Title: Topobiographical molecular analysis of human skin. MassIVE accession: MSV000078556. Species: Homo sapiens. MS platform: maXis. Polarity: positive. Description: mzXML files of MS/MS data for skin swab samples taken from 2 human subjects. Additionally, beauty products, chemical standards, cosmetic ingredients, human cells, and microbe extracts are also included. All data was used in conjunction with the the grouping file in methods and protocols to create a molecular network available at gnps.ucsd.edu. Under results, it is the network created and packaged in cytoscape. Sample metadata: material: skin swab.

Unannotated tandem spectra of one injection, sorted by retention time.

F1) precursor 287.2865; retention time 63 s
mz 97.100 intens 11, mz 103.074 intens 32, mz 107.086 intens 10, mz 111.078 intens 10, mz 117.090 intens 11, mz 125.096 intens 14, mz 129.088 intens 11, mz 131.105 intens 10, mz 139.109 intens 13, mz 149.130 intens 11,
mz 153.127 intens 12, mz 177.165 intens 11, mz 187.169 intens 13, mz 201.181 intens 13, mz 205.191 intens 10, mz 215.197 intens 10, mz 243.233 intens 15, mz 285.276 intens 100

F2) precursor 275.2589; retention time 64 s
mz 97.026 intens 6, mz 103.074 intens 7, mz 113.131 intens 13, mz 115.049 intens 8, mz 117.089 intens 7, mz 123.120 intens 6, mz 125.094 intens 10, mz 149.133 intens 7, mz 165.164 intens 7, mz 175.189 intens 7,
mz 201.185 intens 12, mz 206.973 intens 7, mz 239.158 intens 6, mz 255.175 intens 7, mz 257.245 intens 100, mz 258.254 intens 13, mz 259.250 intens 7, mz 275.258 intens 13

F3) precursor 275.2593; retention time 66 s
mz 101.986 intens 7, mz 117.089 intens 6, mz 131.103 intens 6, mz 135.118 intens 7, mz 137.054 intens 8, mz 140.118 intens 8, mz 141.094 intens 6, mz 177.089 intens 7, mz 187.166 intens 6, mz 195.079 intens 7,
mz 201.185 intens 7, mz 239.955 intens 7, mz 254.944 intens 5, mz 257.245 intens 100, mz 257.914 intens 8, mz 258.250 intens 15, mz 275.256 intens 11

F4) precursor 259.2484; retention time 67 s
mz 95.082 intens 11, mz 97.063 intens 6, mz 101.060 intens 8, mz 101.093 intens 9, mz 103.074 intens 28, mz 117.090 intens 16, mz 135.115 intens 13, mz 139.106 intens 7, mz 159.136 intens 16, mz 163.148 intens 7,
mz 167.139 intens 6, mz 182.990 intens 6, mz 187.168 intens 9, mz 202.191 intens 7, mz 215.201 intens 11, mz 219.211 intens 8, mz 256.240 intens 7, mz 257.245 intens 100

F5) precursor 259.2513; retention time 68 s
mz 97.064 intens 6, mz 103.073 intens 18, mz 117.089 intens 15, mz 130.047 intens 6, mz 132.097 intens 10, mz 135.114 intens 15, mz 139.110 intens 10, mz 140.116 intens 6, mz 149.133 intens 10, mz 153.131 intens 11,
mz 167.141 intens 11, mz 173.156 intens 6, mz 181.159 intens 8, mz 187.168 intens 8, mz 189.176 intens 7, mz 191.172 intens 8, mz 219.208 intens 10, mz 257.245 intens 100

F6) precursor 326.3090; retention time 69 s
mz 97.100 intens 4, mz 103.074 intens 3, mz 109.101 intens 3, mz 117.094 intens 3, mz 137.131 intens 3, mz 141.163 intens 3, mz 153.119 intens 3, mz 159.136 intens 3, mz 177.160 intens 3, mz 187.166 intens 3,
mz 209.189 intens 3, mz 215.198 intens 4, mz 249.259 intens 3, mz 267.265 intens 12, mz 285.277 intens 100, mz 286.282 intens 18, mz 303.288 intens 13, mz 304.289 intens 5

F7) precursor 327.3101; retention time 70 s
mz 95.084 intens 3, mz 101.057 intens 2, mz 109.100 intens 4, mz 110.102 intens 2, mz 111.113 intens 2, mz 141.160 intens 3, mz 145.121 intens 3, mz 151.146 intens 3, mz 152.147 intens 3, mz 199.165 intens 4,
mz 215.199 intens 3, mz 249.253 intens 2, mz 267.266 intens 15, mz 268.273 intens 3, mz 285.277 intens 100, mz 286.281 intens 17, mz 287.287 intens 5, mz 303.288 intens 17

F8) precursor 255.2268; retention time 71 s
mz 97.100 intens 42, mz 103.075 intens 100, mz 117.091 intens 92, mz 121.102 intens 50, mz 123.114 intens 35, mz 125.095 intens 87, mz 131.105 intens 41, mz 135.115 intens 53, mz 136.125 intens 32, mz 137.133 intens 32,
mz 149.130 intens 43, mz 167.143 intens 53, mz 173.150 intens 51, mz 177.161 intens 32, mz 187.168 intens 54, mz 215.200 intens 46, mz 219.211 intens 49, mz 237.218 intens 45

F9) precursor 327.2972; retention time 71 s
mz 95.084 intens 3, mz 97.099 intens 3, mz 103.075 intens 3, mz 111.115 intens 3, mz 123.117 intens 5, mz 137.130 intens 4, mz 145.122 intens 3, mz 151.145 intens 3, mz 153.128 intens 4, mz 201.183 intens 2,
mz 205.182 intens 2, mz 215.200 intens 3, mz 267.266 intens 13, mz 285.277 intens 100, mz 286.279 intens 28, mz 287.285 intens 4, mz 303.287 intens 22, mz 304.294 intens 5

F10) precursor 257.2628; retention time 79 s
mz 101.058 intens 27, mz 103.074 intens 78, mz 109.100 intens 55, mz 111.079 intens 38, mz 111.117 intens 88, mz 117.090 intens 100, mz 121.103 intens 28, mz 125.095 intens 33, mz 131.106 intens 29, mz 135.113 intens 31,
mz 139.109 intens 55, mz 145.120 intens 41, mz 149.131 intens 59, mz 153.125 intens 32, mz 173.154 intens 32, mz 187.165 intens 49, mz 215.201 intens 41, mz 237.220 intens 27

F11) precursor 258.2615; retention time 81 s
mz 93.070 intens 21, mz 95.084 intens 20, mz 97.098 intens 19, mz 103.074 intens 100, mz 109.103 intens 24, mz 111.077 intens 18, mz 117.090 intens 68, mz 121.097 intens 31, mz 125.091 intens 25, mz 131.106 intens 19,
mz 132.100 intens 21, mz 135.116 intens 60, mz 149.133 intens 18, mz 153.126 intens 24, mz 159.137 intens 32, mz 167.148 intens 19, mz 177.163 intens 23, mz 219.212 intens 43

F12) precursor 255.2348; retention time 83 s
mz 95.085 intens 50, mz 101.057 intens 38, mz 103.076 intens 100, mz 107.083 intens 36, mz 109.099 intens 61, mz 111.081 intens 59, mz 117.092 intens 36, mz 121.100 intens 53, mz 123.115 intens 54, mz 125.097 intens 36,
mz 132.107 intens 34, mz 137.129 intens 39, mz 145.121 intens 46, mz 149.132 intens 41, mz 167.140 intens 41, mz 173.151 intens 36, mz 177.160 intens 45, mz 187.171 intens 66
